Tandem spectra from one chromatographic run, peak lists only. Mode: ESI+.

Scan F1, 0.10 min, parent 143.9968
**> 50 %** 84.960
**10–50 %** 122.019, 121.966, 120.024, 102.970
**≤ 10 %** 120.981, 102.948, 102.013, 97.008

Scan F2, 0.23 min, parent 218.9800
**> 50 %** 218.984
**10–50 %** 200.973, 190.989
**≤ 10 %** 201.974, 191.990, 172.978, 162.994, 159.051, 134.999, 84.960

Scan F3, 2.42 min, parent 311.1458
**> 50 %** 311.147
**≤ 10 %** 101.916, 97.947, 81.975

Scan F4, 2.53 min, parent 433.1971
**> 50 %** 72.081
**10–50 %** 433.196, 89.107
**≤ 10 %** 317.108, 123.044

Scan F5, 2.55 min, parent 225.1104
**> 50 %** 225.110
**10–50 %** 126.055
**≤ 10 %** 101.060

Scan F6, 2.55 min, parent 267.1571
**> 50 %** 267.156
**≤ 10 %** 147.059, 121.123, 72.948

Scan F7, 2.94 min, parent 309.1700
**> 50 %** 309.168
**≤ 10 %** 83.103, 74.895

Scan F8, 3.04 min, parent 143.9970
**> 50 %** 122.019, 121.966, 120.024, 84.960
**10–50 %** 102.970, 97.008
**≤ 10 %** 103.956, 103.055, 102.013, 62.930

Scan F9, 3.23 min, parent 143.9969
**> 50 %** 122.019, 121.966, 120.024, 84.960
**10–50 %** 102.970, 97.008, 79.018, 62.929
**≤ 10 %** 103.956, 102.013

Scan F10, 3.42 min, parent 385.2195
**> 50 %** 385.219
**≤ 10 %** 367.209, 367.022, 339.031, 149.902

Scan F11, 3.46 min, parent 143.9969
**> 50 %** 122.019, 121.966, 120.024, 84.960
**10–50 %** 103.955, 102.970, 97.008, 78.997, 62.929
**≤ 10 %** 60.958

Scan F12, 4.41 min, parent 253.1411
**> 50 %** 253.141
**≤ 10 %** 81.070, 80.038

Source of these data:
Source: Rattus norvegicus
Mass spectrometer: Q Exactive
Preparation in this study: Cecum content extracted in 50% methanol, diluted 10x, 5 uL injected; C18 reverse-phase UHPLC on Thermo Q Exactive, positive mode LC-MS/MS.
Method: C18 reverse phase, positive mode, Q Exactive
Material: cecum
Extract: 50% MeOH
Setting: site MI
Title: CMI - SEED - Cecum Metabolomics
